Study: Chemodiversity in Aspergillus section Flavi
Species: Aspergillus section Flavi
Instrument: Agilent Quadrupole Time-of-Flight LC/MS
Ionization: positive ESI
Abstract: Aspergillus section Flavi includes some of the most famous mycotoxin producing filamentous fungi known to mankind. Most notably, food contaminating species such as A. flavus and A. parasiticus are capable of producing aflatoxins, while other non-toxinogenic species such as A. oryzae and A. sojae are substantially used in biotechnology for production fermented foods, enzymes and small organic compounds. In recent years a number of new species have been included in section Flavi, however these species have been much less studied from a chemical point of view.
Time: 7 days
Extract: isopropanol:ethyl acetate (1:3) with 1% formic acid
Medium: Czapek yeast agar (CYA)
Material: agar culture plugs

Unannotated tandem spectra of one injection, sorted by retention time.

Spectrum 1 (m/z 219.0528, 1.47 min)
219.0553 54, 175.0623 100, 58.0639 27

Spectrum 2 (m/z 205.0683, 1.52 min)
205.0691 100, 187.1359 4, 187.1077 29, 84.0440 38, 70.0646 66

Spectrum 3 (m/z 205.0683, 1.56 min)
205.0685 100, 131.0689 25, 94.9975 29, 86.0952 37, 67.0034 77

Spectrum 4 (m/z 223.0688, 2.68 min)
223.0697 100, 181.9826 23, 179.0625 11, 137.9622 16, 97.9914 35

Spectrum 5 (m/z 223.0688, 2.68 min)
165.0708 45, 133.9152 23, 122.9492 36, 120.9802 3, 120.9522 100, 108.0509 84, 84.9617 20, 80.9632 83, 79.0529 81, 55.9338 68

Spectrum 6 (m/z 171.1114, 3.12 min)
126.0065 6, 86.1124 12, 86.0959 74, 60.9851 30, 57.0202 12, 46.9966 12, 45.0153 5, 45.0046 14, 44.9909 100

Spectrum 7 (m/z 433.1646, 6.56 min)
236.0603 100, 218.0489 30, 193.0539 36, 179.9969 4, 178.9886 9, 175.0434 9, 165.0586 5, 152.9861 7, 124.9906 6, 122.9750 9

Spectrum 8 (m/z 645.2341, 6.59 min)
448.1299 15, 392.0670 100, 374.0566 5, 345.0161 4, 336.0042 10

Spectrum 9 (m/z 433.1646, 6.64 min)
236.0590 100, 218.0480 30, 193.0533 25, 178.9883 12, 175.0429 6, 165.0583 4, 152.9854 11, 124.9901 5, 122.9747 8, 81.9590 3

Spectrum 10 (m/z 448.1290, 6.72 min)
374.0580 27, 350.0538 48, 345.0168 100, 336.0042 64, 334.9969 42, 322.0598 34, 293.9916 64, 280.0499 40, 278.9816 52, 265.9988 36, 252.0313 94, 251.0329 18, 224.0004 31, 212.9712 33, 195.9682 40, 194.9606 91, 186.2204 22, 124.0376 26

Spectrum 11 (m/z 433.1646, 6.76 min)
236.0593 100, 218.0479 14, 193.0531 23, 182.0714 4, 178.9880 18, 175.0424 9, 152.9853 7, 137.0251 4

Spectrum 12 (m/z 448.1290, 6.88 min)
448.1293 42, 430.1744 5, 430.1194 3, 392.0656 100, 388.2741 3, 345.0188 7, 336.0086 7, 278.2079 3, 186.2213 12, 104.0341 4

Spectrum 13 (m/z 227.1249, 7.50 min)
123.0402 4, 123.0177 11, 122.9872 100, 114.0294 58, 67.0797 6, 67.0528 94

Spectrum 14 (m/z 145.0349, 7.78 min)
104.0084 100, 103.9547 13, 96.9589 3, 75.0259 4, 62.9817 20

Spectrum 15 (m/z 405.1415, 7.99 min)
405.1382 75, 379.9532 19, 303.1042 25, 284.9278 46, 271.0509 42, 255.8347 59, 224.0671 18, 205.0855 29, 184.0748 31, 174.0748 6, 174.0502 53, 169.0550 16, 101.1011 3, 101.0591 100

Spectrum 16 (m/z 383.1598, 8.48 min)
365.1485 21, 310.1407 5, 263.1999 3, 215.1268 4, 184.0760 59, 183.0853 4, 182.0805 100, 151.0476 6, 125.0224 14

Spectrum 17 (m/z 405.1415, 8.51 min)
283.1278 4, 283.0815 47, 268.8633 22, 204.0631 79, 203.0898 12, 203.0564 100, 184.2162 16, 184.0742 45, 135.0096 3, 59.0622 15

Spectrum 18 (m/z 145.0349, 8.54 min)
104.0088 34, 103.9545 15, 62.9817 100, 62.9290 9, 60.9860 15, 56.9647 4, 45.9782 9

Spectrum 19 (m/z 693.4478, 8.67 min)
476.2160 7, 475.2136 100, 257.1077 16

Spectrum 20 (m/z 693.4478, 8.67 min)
476.2169 7, 475.2144 100, 257.1077 12

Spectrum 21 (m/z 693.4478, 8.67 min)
476.2170 4, 475.2141 52, 259.1236 7, 258.1141 10, 257.1850 5, 257.1087 100

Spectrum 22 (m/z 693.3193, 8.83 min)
693.3194 100, 476.2169 5, 475.2129 72, 346.1535 3, 257.1106 8, 130.0640 3

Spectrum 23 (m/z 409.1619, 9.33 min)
409.1674 100, 316.6555 15, 245.0513 35, 181.0877 10, 178.0915 3, 160.0442 2, 160.0051 33, 86.0952 7, 83.0256 22

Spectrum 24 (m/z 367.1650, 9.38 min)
331.1479 7, 306.0987 10, 296.1136 7, 280.1561 8, 265.1342 7, 227.1259 7, 226.1209 22, 214.1207 8, 199.0970 8, 190.0858 15, 184.0749 32, 182.0808 20, 160.0757 100, 148.0752 13, 126.0542 7, 125.0228 7, 117.0687 7, 43.0171 12

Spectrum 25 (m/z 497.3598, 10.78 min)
497.3611 12, 479.3510 25, 413.3003 51, 395.2871 29, 381.1193 10, 357.2408 28, 329.2450 100, 313.0699 49, 310.2271 23, 263.1770 20, 193.0291 54, 184.0719 68, 175.1066 27, 161.9604 9, 136.9284 42, 106.0394 35, 95.1315 22, 85.0268 9

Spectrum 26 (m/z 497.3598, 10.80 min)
497.3584 31, 437.2661 47, 413.3029 38, 392.9892 9, 357.2411 100, 351.1988 35, 329.2433 50, 327.3212 18, 192.9577 26, 192.1103 54, 191.1004 36, 189.0878 13, 176.1649 7, 176.1188 19, 175.1064 24, 131.0471 25, 71.0832 11, 66.0061 56

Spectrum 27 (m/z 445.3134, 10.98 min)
445.3122 100, 312.2836 19, 257.2625 8, 195.0323 25, 140.0840 15

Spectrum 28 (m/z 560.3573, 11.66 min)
560.3594 100, 516.3267 12, 497.8737 15, 427.3151 5, 409.3150 5, 400.3298 8, 399.3242 41, 393.3051 10, 392.3019 17, 371.3310 8, 343.2662 15, 313.2117 10, 283.2460 18, 198.1418 5, 189.1632 12, 134.0441 7, 125.1323 13, 69.0682 9

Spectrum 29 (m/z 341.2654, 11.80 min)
325.1317 100, 145.7512 12, 143.5484 18, 92.0195 20, 68.9814 37

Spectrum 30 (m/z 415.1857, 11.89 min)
397.1763 41, 383.1616 6, 365.1488 14, 347.1384 4, 226.1219 6, 184.0756 39, 182.0807 100, 140.0712 5

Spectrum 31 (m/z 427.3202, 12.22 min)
427.3152 94, 409.3119 28, 285.1847 27, 185.1328 13, 175.1118 15, 165.0902 13, 157.1000 17, 147.1155 11, 147.0800 11, 125.1321 13, 121.1010 19, 119.0850 13, 111.0795 13, 107.0845 22, 83.0851 46, 81.0696 39, 69.0697 100, 57.0693 26

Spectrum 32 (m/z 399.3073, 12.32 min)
399.3034 100, 201.0488 29, 77.2181 20

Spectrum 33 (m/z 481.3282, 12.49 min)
481.3275 100, 478.3495 1, 478.1530 3, 463.3990 6, 439.8419 1, 439.7640 23, 437.3380 2, 437.2525 23, 435.2265 5, 399.4569 1, 375.1263 9, 279.2336 4, 279.2007 1, 207.2067 10, 169.0570 5, 134.1005 6, 59.0599 10

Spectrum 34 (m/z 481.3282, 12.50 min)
481.3292 100, 479.4460 2, 463.3313 2, 463.2787 1, 445.7981 5, 427.3223 2, 411.9618 4, 411.8428 4, 393.1945 2, 340.2820 1, 302.2594 1, 302.2007 7, 172.1469 1, 172.1090 14, 123.0782 9, 101.1211 1, 101.0696 16

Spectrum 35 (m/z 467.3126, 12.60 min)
467.3139 100, 439.4250 2, 439.3709 22, 433.1642 8, 380.7150 14, 347.2088 2, 340.2433 22, 319.9980 7, 126.9865 5, 81.0721 3, 69.0697 38

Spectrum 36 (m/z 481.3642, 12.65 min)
481.3648 100, 397.3080 23, 397.2101 2, 397.0915 6, 389.1971 4, 385.3116 5, 355.2201 2, 315.1448 5, 289.9501 1, 249.0374 1, 209.0776 2, 165.1647 5, 83.0840 2, 71.0848 1, 59.0591 2

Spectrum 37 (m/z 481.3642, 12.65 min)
397.6953 6, 397.3027 52, 164.1489 60, 158.9708 47, 133.0991 12, 119.1248 7, 119.0842 73, 95.0863 42, 81.0696 100, 70.0729 54, 67.0530 35

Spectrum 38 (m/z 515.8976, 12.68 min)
387.2419 6, 351.2609 7, 350.7606 50, 350.2583 100, 313.2736 4, 295.1939 6, 231.1437 15, 112.0283 4, 71.0855 3, 57.0699 4

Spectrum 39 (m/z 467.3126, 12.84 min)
467.3059 100, 408.3965 14, 303.1367 29, 221.1131 8, 181.0837 98, 139.0709 5, 139.0380 88

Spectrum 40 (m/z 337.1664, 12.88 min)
170.9935 45, 167.9962 20, 163.0034 21, 156.9771 19, 153.0202 29, 151.0043 57, 148.9904 29, 143.9732 28, 139.0040 17, 136.9889 39, 135.9807 15, 124.9888 76, 122.9735 100, 114.9831 15, 112.9891 92, 102.9687 17, 98.9726 53, 95.0167 17

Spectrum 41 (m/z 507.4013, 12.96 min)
507.3978 68, 489.5579 5, 489.4492 65, 489.3855 53, 471.4390 12, 471.3688 10, 350.3585 4, 348.1027 15, 287.1191 33, 281.2263 37, 206.0935 9, 206.0611 61, 194.0970 34, 137.0560 100, 71.0855 51

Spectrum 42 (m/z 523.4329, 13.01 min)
523.4379 94, 482.3640 55, 469.5336 47, 469.3910 22, 407.2415 38, 323.1459 20, 315.9197 18, 261.0731 71, 249.2177 3, 249.1430 76, 209.0776 40, 185.0900 6, 185.0395 79, 122.9721 100, 90.9750 47

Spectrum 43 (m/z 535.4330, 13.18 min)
535.4344 28, 479.0302 4, 467.3193 7, 279.2155 16, 265.9002 6, 254.9219 6, 237.1368 3, 106.0736 5, 102.0555 3, 83.0481 9, 59.0602 100

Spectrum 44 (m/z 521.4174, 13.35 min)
521.4166 100, 518.8815 1, 485.3895 3, 467.9540 1, 467.3709 20, 427.3390 6, 393.2091 4, 277.9138 5, 277.1363 6, 271.1693 4, 209.9833 5, 189.1274 6, 176.0762 2, 95.0839 4, 90.9767 3, 59.0599 12

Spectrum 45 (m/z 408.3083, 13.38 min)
321.2104 15, 207.7913 10, 123.0659 34, 122.0889 4, 122.0554 62, 94.0257 89, 90.9760 83, 89.0931 7, 89.0583 100, 81.0186 86, 71.0874 47

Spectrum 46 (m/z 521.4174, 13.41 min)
521.4172 100, 503.4052 7, 485.2981 8, 481.1515 5, 478.3977 1, 462.4168 1, 462.3637 5, 444.3767 11, 433.2710 1, 429.3177 1, 324.8251 4, 229.0889 2, 173.1344 21, 113.8811 1, 80.9600 2, 80.9480 6

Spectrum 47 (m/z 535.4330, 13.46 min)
535.4288 83, 489.3790 3, 489.2947 100, 481.4156 5, 479.1508 20, 471.2869 11, 467.3044 19, 459.3059 28, 449.3008 46, 345.2923 51, 271.1706 17, 208.8831 9, 164.9208 35, 123.0987 6, 69.0699 27

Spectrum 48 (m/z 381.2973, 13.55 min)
381.3012 100, 340.2881 7, 265.1376 9, 179.1026 4, 172.9967 2

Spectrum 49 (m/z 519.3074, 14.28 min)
309.6054 5, 309.5161 100, 277.3948 43, 192.1990 7

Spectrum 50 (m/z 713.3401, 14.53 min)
713.3375 100, 682.3094 3, 630.8463 4, 541.4537 6, 541.1955 48, 477.3282 4, 425.1934 8, 312.2998 3, 311.1347 13, 310.2950 6, 280.1150 17, 278.9449 2, 268.0996 7, 267.1480 11, 253.0469 19, 252.1224 4, 187.2241 9

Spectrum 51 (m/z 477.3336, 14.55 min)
477.3348 100, 387.6908 17, 336.3029 12, 336.2828 37, 329.1739 16, 257.9258 4, 85.0732 8

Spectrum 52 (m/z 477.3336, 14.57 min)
477.3369 100, 371.9264 11, 354.3757 81, 195.1903 5, 119.0047 36

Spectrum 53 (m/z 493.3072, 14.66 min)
493.3089 100, 450.5486 1, 303.2663 16, 285.2366 10, 106.9498 15, 97.0960 6, 74.0602 4

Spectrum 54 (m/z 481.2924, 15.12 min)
448.5375 34, 367.2054 18, 355.2926 5, 355.2258 100, 299.1641 9, 299.1430 24, 266.7369 20, 235.1901 6, 235.1726 26, 207.0968 5, 207.0606 57, 107.0823 26, 70.0646 21

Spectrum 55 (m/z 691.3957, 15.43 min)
687.8949 13, 484.2615 17, 473.3174 18, 449.2321 100, 395.2725 44, 250.0007 15, 158.9617 26

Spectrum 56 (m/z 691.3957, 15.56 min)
691.3952 100, 689.0708 12, 635.3077 4, 391.2439 3, 195.1372 21, 121.1263 1, 121.1008 20, 96.0165 24

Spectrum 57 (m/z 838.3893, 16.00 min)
838.3843 58, 775.6960 11, 585.2226 7, 567.2247 8, 349.0767 4, 277.1636 4, 277.1471 9, 276.1444 100, 261.1230 5, 260.1478 22, 259.1406 74, 247.1046 20, 246.0688 4, 233.0892 9, 229.0915 3, 167.0790 14

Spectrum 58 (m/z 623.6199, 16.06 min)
563.3947 10, 452.1831 9, 451.2705 6, 327.3356 4, 302.0722 9, 282.2743 12, 253.0419 3, 195.0704 5, 59.0601 100

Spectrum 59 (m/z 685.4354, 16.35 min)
685.4379 100, 682.0647 2, 670.1594 2, 668.1570 3, 668.0229 4, 667.6409 41, 664.2967 1, 649.6324 4, 631.6163 6, 604.2880 2, 597.1989 1, 597.1483 8, 385.3879 3, 368.4227 3, 300.2837 4, 264.2692 4, 60.0446 9

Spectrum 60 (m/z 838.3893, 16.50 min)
838.3894 42, 796.3452 6, 712.7034 16, 603.2354 11, 567.2210 18, 489.3509 10, 417.1440 5, 347.1069 5, 277.1469 15, 276.1441 100, 260.1468 5, 259.1402 98, 258.1277 4, 247.1048 58, 246.1465 15, 240.0837 7, 233.0890 11, 88.0757 15

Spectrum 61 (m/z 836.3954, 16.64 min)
836.3919 100, 805.6831 26, 560.2520 25, 330.0834 3, 277.1423 48, 193.0490 15, 101.0693 67, 57.0667 15

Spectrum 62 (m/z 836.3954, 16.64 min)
836.3864 38, 756.7327 39, 751.9587 4, 638.4755 59, 331.0889 16, 276.1438 100, 259.2527 8, 259.1422 17, 247.1105 4, 223.1303 64, 101.0690 94

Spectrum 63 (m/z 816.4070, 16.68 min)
562.2418 100, 562.1206 19, 515.1926 61, 505.1718 17, 477.1773 55, 475.1979 48, 450.1215 18, 442.1637 17, 436.1273 27, 435.1324 18, 363.0395 19, 334.0838 22, 310.0977 43, 309.0891 22, 281.0568 37, 251.0441 27, 234.1357 22, 111.1163 28

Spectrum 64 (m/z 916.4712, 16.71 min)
816.4076 37, 663.3098 7, 662.3078 100, 562.2419 7, 101.0703 13, 100.0858 8

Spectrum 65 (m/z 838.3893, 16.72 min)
838.3914 34, 602.2388 6, 585.2369 5, 541.2457 3, 345.0860 5, 291.0753 5, 277.1482 6, 276.1437 100, 259.1411 43, 247.1059 33, 230.1023 4, 229.0926 5, 219.0754 4

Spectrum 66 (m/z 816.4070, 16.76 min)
816.4106 100, 812.2589 5, 770.6459 9, 770.5988 5, 563.5854 3, 563.0200 2, 562.2438 56, 497.1754 2, 447.4847 4, 287.2990 3, 115.0607 2

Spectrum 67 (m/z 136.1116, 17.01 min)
136.1118 100, 121.0875 16

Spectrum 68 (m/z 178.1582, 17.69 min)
178.1600 100, 163.1591 4, 74.0601 68

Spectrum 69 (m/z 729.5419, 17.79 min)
729.5463 100, 469.3241 9, 450.3845 12, 449.2998 12, 433.3030 21, 429.2972 23, 428.2904 92, 427.3041 5, 362.3333 5, 362.2942 8, 357.2013 6, 319.2217 70, 235.1407 5, 220.1031 22, 190.1316 21, 164.0794 9, 131.0451 29, 81.0688 25

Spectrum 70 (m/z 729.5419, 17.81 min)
729.5425 100, 725.8396 5, 450.2993 7, 449.3017 22, 433.3080 25, 429.2919 13, 428.2907 76, 427.2825 20, 413.2694 8, 357.2024 22, 330.2153 7, 325.2512 12, 319.2234 31, 248.1756 5, 203.1367 7, 131.0464 4, 123.0803 13, 69.0683 8

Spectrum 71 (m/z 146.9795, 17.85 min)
132.0791 4, 105.9529 53, 92.0489 7, 64.9273 100

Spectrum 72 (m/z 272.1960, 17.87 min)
272.1966 100, 185.1251 25, 100.1093 9, 88.0749 13

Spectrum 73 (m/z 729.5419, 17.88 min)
729.5419 54, 693.5120 18, 688.4420 25, 683.5838 7, 662.4649 9, 642.3579 15, 449.3003 30, 433.3071 26, 429.1530 11, 428.2900 100, 426.1163 5, 390.8693 6, 357.2016 22, 319.2239 18, 247.1309 16, 205.0804 29, 133.0632 16, 113.1303 9

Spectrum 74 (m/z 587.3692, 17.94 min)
587.3766 40, 569.4808 47, 527.3705 7, 519.3019 51, 501.5868 22, 451.2734 28, 403.2778 57, 389.3058 21, 325.1323 9, 247.0039 76, 221.2653 10, 89.0897 5, 89.0592 42, 59.0591 100

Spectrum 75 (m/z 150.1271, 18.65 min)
150.1281 100, 135.1053 13
